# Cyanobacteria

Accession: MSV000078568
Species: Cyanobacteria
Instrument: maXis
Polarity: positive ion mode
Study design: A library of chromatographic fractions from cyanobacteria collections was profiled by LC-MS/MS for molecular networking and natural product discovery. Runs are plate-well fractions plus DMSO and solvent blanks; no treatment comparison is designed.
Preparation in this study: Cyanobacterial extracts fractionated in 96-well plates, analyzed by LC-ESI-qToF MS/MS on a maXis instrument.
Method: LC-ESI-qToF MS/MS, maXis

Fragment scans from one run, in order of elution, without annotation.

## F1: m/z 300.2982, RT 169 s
Vs >50%: m/z 140.143, 162.975, 209.149, 219.102, 220.102, 240.988
S 20-50%: m/z 118.952, 149.064, 180.986, 223.089, 238.119, 257.254, 262.105, 270.106

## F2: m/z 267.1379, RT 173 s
Vs >50%: m/z 163.111, 265.141
S 20-50%: m/z 135.084, 163.077, 193.083, 195.147, 197.069, 208.999, 213.057, 221.135, 229.097, 233.118, 260.099, 265.104

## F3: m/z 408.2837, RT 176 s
Vs >50%: m/z 390.244
S 20-50%: m/z 372.236
M 5-20%: m/z 105.071, 117.080, 141.069, 159.085, 209.080, 351.130, 352.276, 358.228, 391.201, 391.247, 405.184, 406.243

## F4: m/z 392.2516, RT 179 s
Vs >50%: m/z 224.110, 374.213, 376.230
S 20-50%: m/z 149.024, 186.984, 274.167, 297.088, 305.140, 360.195, 361.202, 375.134, 375.208, 377.220, 390.202

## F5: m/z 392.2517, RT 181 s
Vs >50%: m/z 224.110, 250.134, 327.154, 345.171, 374.213, 376.230
S 20-50%: m/z 145.066, 157.096, 196.076, 225.109, 295.175, 335.164, 375.216, 390.252

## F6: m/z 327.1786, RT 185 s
Vs >50%: m/z 118.075, 131.085, 137.101, 147.081, 158.081, 175.111, 195.030, 231.178, 251.124, 251.156, 267.207, 285.279, 289.191, 325.156

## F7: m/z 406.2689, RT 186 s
Vs >50%: m/z 358.218, 376.230, 390.244, 391.253
S 20-50%: m/z 139.037, 143.086, 178.070, 268.132, 271.132, 278.160, 319.112, 323.193, 359.149, 377.241

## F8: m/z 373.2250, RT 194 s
Vs >50%: m/z 358.220
M 5-20%: m/z 105.072, 111.026, 119.089, 130.067, 144.087, 211.110, 267.048, 287.157, 305.143, 332.147, 353.162, 355.188, 359.227

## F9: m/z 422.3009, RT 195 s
Vs >50%: m/z 358.220, 404.261
S 20-50%: m/z 376.229, 405.265
M 5-20%: m/z 131.085, 140.054, 169.103, 177.126, 180.081, 308.731, 340.423, 359.224, 377.229, 406.259

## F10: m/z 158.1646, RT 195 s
Vs >50%: m/z 102.091
S 20-50%: m/z 57.947, 81.090, 98.098, 106.994, 115.974, 116.004, 116.979, 128.107, 128.939, 131.971, 135.946, 142.052, 146.007

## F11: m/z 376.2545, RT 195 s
Vs >50%: m/z 358.220
S 20-50%: m/z 359.222
M 5-20%: m/z 121.111, 128.064, 135.114, 143.089, 149.103, 153.087, 163.078, 211.144, 221.034, 260.112, 355.120, 360.228

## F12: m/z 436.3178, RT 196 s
Vs >50%: m/z 372.236, 390.247, 418.280
S 20-50%: m/z 373.237, 391.250, 419.279
M 5-20%: m/z 97.009, 125.042, 142.076, 195.113, 220.116, 340.205, 392.157, 392.247

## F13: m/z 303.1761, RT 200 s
Vs >50%: m/z 237.095, 241.161, 301.139
S 20-50%: m/z 100.114, 107.087, 163.071, 171.116, 223.161, 226.203, 228.092, 242.117, 255.095, 265.052, 279.096

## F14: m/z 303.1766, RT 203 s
Vs >50%: m/z 263.156, 301.137, 301.222
S 20-50%: m/z 95.063, 146.045, 152.972, 158.058, 168.115, 219.113, 225.097, 226.197, 265.195, 284.186, 290.241

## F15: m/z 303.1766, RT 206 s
Vs >50%: m/z 301.134
S 20-50%: m/z 105.066, 117.065, 131.085, 143.994, 153.129, 157.851, 181.105, 223.072, 242.157, 250.990, 265.062, 278.126, 301.176

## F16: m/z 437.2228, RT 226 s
Vs >50%: m/z 153.132, 158.963, 161.105, 198.071, 220.083, 221.102, 235.121, 252.116, 259.974, 300.124, 314.375, 343.116, 351.026, 354.191

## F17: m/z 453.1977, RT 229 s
Vs >50%: m/z 98.998, 162.962, 193.940, 238.148, 239.197, 251.132, 253.011, 313.117, 319.146, 373.190, 384.211, 390.905, 410.163, 451.228

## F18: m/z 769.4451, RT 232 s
Vs >50%: m/z 437.193
S 20-50%: m/z 438.197
M 5-20%: m/z 209.129, 343.223, 355.188, 355.250, 359.226, 437.753, 439.205, 443.954, 453.158, 616.363, 673.807, 725.955

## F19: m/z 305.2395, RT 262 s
Vs >50%: m/z 207.102, 303.228
S 20-50%: m/z 121.023, 121.063, 164.092, 171.085, 178.103, 188.913, 189.091, 189.124, 261.138, 266.887, 267.173, 302.883

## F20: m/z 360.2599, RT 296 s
Vs >50%: m/z 91.053, 119.085, 129.070, 130.079, 131.089, 132.081, 139.057, 145.102, 152.048, 236.888, 267.217, 287.043, 294.221, 332.862

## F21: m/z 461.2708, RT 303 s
Vs >50%: m/z 116.081, 159.079, 179.039, 226.081, 232.126, 244.968, 371.157, 377.076, 384.056, 392.884, 412.197, 417.913, 458.235, 459.249

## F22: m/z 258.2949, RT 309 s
Vs >50%: m/z 117.071, 118.076, 131.087, 171.993, 185.143, 197.122, 204.143, 249.114
S 20-50%: m/z 127.964, 173.070, 179.082, 191.987, 208.065, 256.267

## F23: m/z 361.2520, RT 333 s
Vs >50%: m/z 101.006, 148.068, 195.098, 201.789, 221.158, 251.096, 255.212, 263.880, 266.112, 273.135, 295.290, 305.171, 309.119, 359.156

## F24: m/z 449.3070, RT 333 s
Vs >50%: m/z 139.035, 161.096, 179.098, 218.113, 236.079, 236.168, 265.924, 320.790, 320.950, 337.164, 342.217, 346.986, 388.231, 447.264

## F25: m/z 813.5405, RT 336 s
Vs >50%: m/z 361.234, 475.256
S 20-50%: m/z 362.237, 476.259
M 5-20%: m/z 240.097, 258.154, 430.907, 451.233, 477.267, 577.357, 579.305, 730.389, 769.975
W <5%: m/z 454.256

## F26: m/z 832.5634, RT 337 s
Vs >50%: m/z 380.260, 475.256
S 20-50%: m/z 381.259, 476.257
M 5-20%: m/z 203.094, 226.953, 246.188, 260.285, 316.260, 323.199, 474.048, 477.263, 582.787, 757.717

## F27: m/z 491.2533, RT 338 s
Vs >50%: m/z 91.055, 185.088, 220.926, 239.210, 243.132, 285.198, 287.103, 295.207, 315.865, 317.196, 320.137, 453.268, 473.311, 488.285

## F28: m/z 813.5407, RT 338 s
Vs >50%: m/z 361.234, 475.255
S 20-50%: m/z 362.235
M 5-20%: m/z 218.099, 363.242, 474.711, 476.260, 477.257, 478.268
W <5%: m/z 163.115, 297.002, 493.223, 770.903, 783.167

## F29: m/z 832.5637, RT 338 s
Vs >50%: m/z 380.258, 475.256
S 20-50%: m/z 476.254
M 5-20%: m/z 158.961, 201.128, 253.203, 275.073, 316.256, 326.855, 335.218, 381.261, 382.250, 384.183, 780.752

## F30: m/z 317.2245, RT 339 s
Vs >50%: m/z 315.228
S 20-50%: m/z 119.085, 128.048, 133.071, 147.118, 148.123, 198.120, 201.161, 255.215, 273.190, 274.078, 299.198, 308.042
M 5-20%: m/z 258.279
